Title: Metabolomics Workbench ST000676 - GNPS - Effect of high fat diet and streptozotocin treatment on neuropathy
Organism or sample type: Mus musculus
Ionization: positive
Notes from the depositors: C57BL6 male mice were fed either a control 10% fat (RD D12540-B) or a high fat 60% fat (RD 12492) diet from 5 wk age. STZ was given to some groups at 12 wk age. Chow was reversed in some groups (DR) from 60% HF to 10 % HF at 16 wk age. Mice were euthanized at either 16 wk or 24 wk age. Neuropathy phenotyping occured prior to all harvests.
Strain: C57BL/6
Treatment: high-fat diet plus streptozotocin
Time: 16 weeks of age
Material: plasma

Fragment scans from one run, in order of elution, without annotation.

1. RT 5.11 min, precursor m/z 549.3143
119.087,27
119.097,32
204.970,36
204.989,36
271.074,48
271.110,82
271.129,58
271.155,27
273.113,36
317.107,320
335.112,53
377.118,106
377.127,24
381.126,61
413.268,25
415.300,118
423.333,98
437.189,156
447.399,35
460.237,36
489.252,867
493.177,37
493.242,94
493.269,71
504.318,33
507.252,61
532.269,136
549.316,999

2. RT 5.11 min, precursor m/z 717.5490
97.076,5
184.072,201
282.279,16
283.283,11
615.183,7
616.176,135
699.545,8
717.553,999

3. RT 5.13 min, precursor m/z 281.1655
93.034,25
121.029,30
122.033,29
123.033,32
149.023,675
150.027,854
151.028,999
205.085,33
206.090,74
207.092,224
281.166,243

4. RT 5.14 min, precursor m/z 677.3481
124.999,20
184.073,913
185.075,338
186.076,122
579.533,61
616.169,88
617.176,999
675.378,20
677.351,211

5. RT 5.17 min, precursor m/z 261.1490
56.966,95
59.066,129
98.975,999
99.974,126
99.981,399
100.042,210
114.065,134
123.118,140
140.000,50
141.000,199
158.994,159
159.999,478
201.067,179
201.107,179
220.056,187
226.139,189
226.182,379

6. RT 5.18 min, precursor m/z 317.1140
59.063,17
88.114,5
102.094,11
128.953,83
156.062,7
157.091,14
190.921,30
196.935,31
198.110,8
210.985,24
256.959,26
256.974,103
264.243,27
275.158,9
282.170,18
300.248,9
300.270,47
317.114,999

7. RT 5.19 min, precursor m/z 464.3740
74.097,449
88.116,20
149.021,32
168.074,21
257.265,17
301.129,19
326.966,19
339.342,13
341.014,45
341.031,10
342.022,20
343.024,95
429.092,22
429.368,52
429.394,15
431.067,44
431.096,22
446.388,68
447.123,165
447.359,23
447.382,11
447.425,23
464.376,999

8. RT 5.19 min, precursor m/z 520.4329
88.113,841
102.129,21
104.109,21
129.101,35
130.096,24
130.160,30
184.064,42
184.082,32
315.225,18
321.033,37
347.245,39
377.091,20
413.275,21
419.362,32
503.219,70
503.289,35
503.337,119
503.395,81
520.434,999

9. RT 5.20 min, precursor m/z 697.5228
146.982,5
514.458,107
637.161,7
638.159,24
638.447,246
697.525,999

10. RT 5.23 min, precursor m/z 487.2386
97.076,57
147.020,83
147.118,24
165.030,38
165.093,35
203.104,26
209.079,26
210.992,33
229.003,57
305.033,40
361.099,90
417.158,999
427.364,41
445.368,162
487.238,661

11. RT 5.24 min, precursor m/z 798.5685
113.132,8
149.022,52
167.032,19
184.072,93
261.147,11
279.158,30
391.284,375
408.309,11
496.341,8
780.554,163
798.561,999

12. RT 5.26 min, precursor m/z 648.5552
159.116,23
319.241,30
337.250,116
355.261,747
373.272,797
391.284,999
613.515,34
631.526,130
648.556,540

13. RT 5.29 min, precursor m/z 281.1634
121.029,39
122.033,35
123.034,29
149.023,491
150.026,816
151.028,999
206.088,90
207.092,190
281.165,257

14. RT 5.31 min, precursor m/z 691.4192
301.140,325
413.266,999
691.414,358

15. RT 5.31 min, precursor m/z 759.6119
184.073,212
701.559,999
759.611,214

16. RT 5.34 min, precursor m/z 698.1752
295.111,25
498.148,26
521.120,63
521.141,68
594.132,26
594.169,200
638.154,999
656.171,202
680.521,20
681.389,187
698.173,717

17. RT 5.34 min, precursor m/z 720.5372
184.072,155
185.075,29
287.199,25
307.236,64
307.251,38
325.253,145
335.239,190
343.258,74
353.249,264
371.255,124
427.281,134
442.323,32
445.296,230
461.784,33
463.306,470
500.480,77
540.495,38
558.511,199
593.503,29
616.179,263
617.175,25
618.182,114
621.350,313
660.125,55
690.993,55
703.553,999
718.230,37
718.301,39

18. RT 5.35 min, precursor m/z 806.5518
184.073,146
550.352,10
660.446,17
660.473,9
661.466,388
662.457,10
664.467,8
665.469,14
690.465,10
706.464,27
724.541,91
747.492,8
748.550,10
760.545,30
806.551,999

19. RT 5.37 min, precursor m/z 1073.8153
104.105,83
622.315,153
675.425,212
723.531,999
723.574,302
724.532,494
739.525,111
882.583,61
1011.432,195
1042.910,66
1073.802,926

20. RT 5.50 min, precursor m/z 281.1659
121.029,40
122.030,41
123.033,23
149.023,556
150.026,808
151.029,999
205.084,40
206.090,67
207.091,181
281.165,232

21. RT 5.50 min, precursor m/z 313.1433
59.061,38
65.044,28
91.056,760
105.033,51
110.064,21
149.024,999
150.027,27
205.086,434
212.130,22
221.132,29
229.115,30
239.069,45
253.220,32
295.221,26
313.145,482

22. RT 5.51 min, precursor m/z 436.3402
71.087,33
113.064,11
113.137,22
149.023,320
167.035,96
261.043,55
275.151,17
275.166,9
279.155,148
377.126,224
391.286,379
391.316,31
395.098,41
395.140,21
419.303,141
419.339,53
419.365,48
436.341,999

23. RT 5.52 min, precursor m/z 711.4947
59.063,20
528.474,522
652.466,999
709.274,34

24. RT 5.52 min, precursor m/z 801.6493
184.072,147
185.075,7
219.173,37
361.290,6
394.302,7
618.458,19
742.453,20
742.477,10
743.553,23
771.555,13
776.500,9
780.576,6
781.574,8
783.639,18
784.533,17
801.641,999

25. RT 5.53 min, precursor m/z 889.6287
442.296,27
519.323,23
682.544,27
759.570,999
871.617,358
889.630,927

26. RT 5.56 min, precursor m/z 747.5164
184.074,91
301.140,999
469.362,662
575.506,30
689.558,441
747.516,585

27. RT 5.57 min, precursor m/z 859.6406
413.266,999
469.363,165
859.633,519

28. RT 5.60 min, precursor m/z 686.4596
113.132,27
149.023,256
167.035,71
205.084,88
261.143,42
279.159,396
296.182,22
391.284,999
408.311,73
686.452,89

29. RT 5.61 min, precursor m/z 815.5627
184.073,182
219.174,682
233.190,344
505.218,29
506.232,53
506.250,31
609.288,41
621.493,34
626.522,67
643.465,111
643.496,43
644.465,34
742.435,29
744.465,43
752.525,42
755.487,31
755.516,56
756.447,50
756.476,54
756.519,30
757.555,166
767.464,167
798.536,136
798.559,65
802.538,68
803.538,123
804.550,999
805.564,77

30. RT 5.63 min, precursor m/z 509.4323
57.071,27
59.063,288
111.122,9
117.107,10
119.026,121
149.022,70
205.119,51
293.207,45
301.141,59
373.306,120
409.337,18
413.279,18
451.379,188
509.427,999

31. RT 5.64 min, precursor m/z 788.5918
184.072,127
730.535,999
788.584,588

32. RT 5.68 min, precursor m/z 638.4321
88.113,177
223.054,19
271.206,20
279.114,24
335.176,18
453.127,39
509.184,156
565.250,125
621.309,878
638.430,999

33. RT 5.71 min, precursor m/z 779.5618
146.982,90
574.489,182
595.469,124
596.472,721
719.458,114
720.464,999
756.555,56
777.052,42

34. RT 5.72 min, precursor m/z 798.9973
113.135,42
124.997,44
149.021,231
184.073,500
261.151,64
279.149,66
279.164,66
391.285,999
392.279,104
392.296,302
496.332,58
496.360,58
615.520,33
739.433,36
740.569,232
740.601,36
780.543,183
795.505,37
796.017,148
799.008,37

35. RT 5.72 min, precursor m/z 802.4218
203.143,56
204.146,24
219.174,999
220.176,685
567.361,24
617.336,21
619.468,75
673.399,30
729.464,128
743.460,80
784.520,20
785.526,511
799.993,48

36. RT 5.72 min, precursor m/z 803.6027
184.073,26
203.142,28
219.174,999
220.177,897
221.180,349
620.470,70
730.463,87
744.459,87
786.530,511
800.993,35

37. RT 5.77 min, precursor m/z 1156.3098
595.471,28
703.575,24
719.463,78
725.560,52
726.561,26
756.551,232
778.532,999
779.536,129
1156.308,710

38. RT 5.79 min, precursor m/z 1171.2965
184.073,71
595.471,22
719.472,33
720.447,20
725.557,68
756.553,999
757.553,160
758.556,43
778.537,893
779.038,100
779.538,667
780.548,410
781.552,101
782.565,29
783.565,23
793.551,34
802.534,291
803.530,34
804.547,32
806.573,35
827.533,25
828.532,26
830.566,377
831.566,21
831.597,23
852.564,38
853.548,23
1171.305,939

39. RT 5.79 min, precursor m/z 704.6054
125.000,30
184.073,999
185.076,312
686.565,88
702.327,47

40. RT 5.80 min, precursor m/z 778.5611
146.982,89
573.486,186
595.469,762
719.463,999
776.052,54

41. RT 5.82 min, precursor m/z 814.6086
184.073,110
631.471,25
755.466,33
756.553,999
814.598,331

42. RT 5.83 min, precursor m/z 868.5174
184.074,72
780.552,101
781.555,999
808.550,58
809.451,80
809.582,27
810.582,127
868.528,772

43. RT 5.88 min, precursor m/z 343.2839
64.983,35
86.098,60
98.984,107
125.000,95
143.096,39
152.062,53
165.081,41
174.994,85
184.074,973
215.021,47
250.996,42
256.260,129
264.268,999
301.149,92
302.143,780
327.014,272
327.069,177
327.082,288
343.285,687

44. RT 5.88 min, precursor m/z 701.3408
184.071,999
269.269,43
415.340,53
532.408,151
549.404,61
550.409,306
684.477,488

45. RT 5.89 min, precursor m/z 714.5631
184.073,339
542.488,164
573.485,203
666.481,276
667.496,23
703.570,999
704.578,70

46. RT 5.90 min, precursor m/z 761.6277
184.072,213
703.573,999

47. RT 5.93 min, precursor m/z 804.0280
146.981,56
184.073,270
465.238,21
599.500,142
621.484,682
745.477,999
746.560,32
778.533,20
782.570,121
783.573,172
784.575,78
801.983,47

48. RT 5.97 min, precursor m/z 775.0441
146.980,68
184.073,965
185.079,115
583.478,133
584.482,62
616.170,214
621.475,155
622.492,192
707.449,220
708.453,127
716.527,246
716.579,332
744.549,949
744.577,260
745.459,90
745.507,75
745.556,995
746.449,201
756.550,997
756.592,111
757.539,349
758.580,76
766.526,909
766.550,546
767.546,999
768.530,61
773.052,92
775.042,424

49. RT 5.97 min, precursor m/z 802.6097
184.073,129
219.174,212
220.177,92
619.468,43
743.458,42
744.554,999
782.570,21
785.532,50

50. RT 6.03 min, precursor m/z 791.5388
184.073,431
185.076,53
369.351,176
370.355,175
404.390,75
405.390,73
650.511,31
732.550,75
733.556,999

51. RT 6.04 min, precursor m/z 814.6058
184.073,349
673.520,51
756.553,999
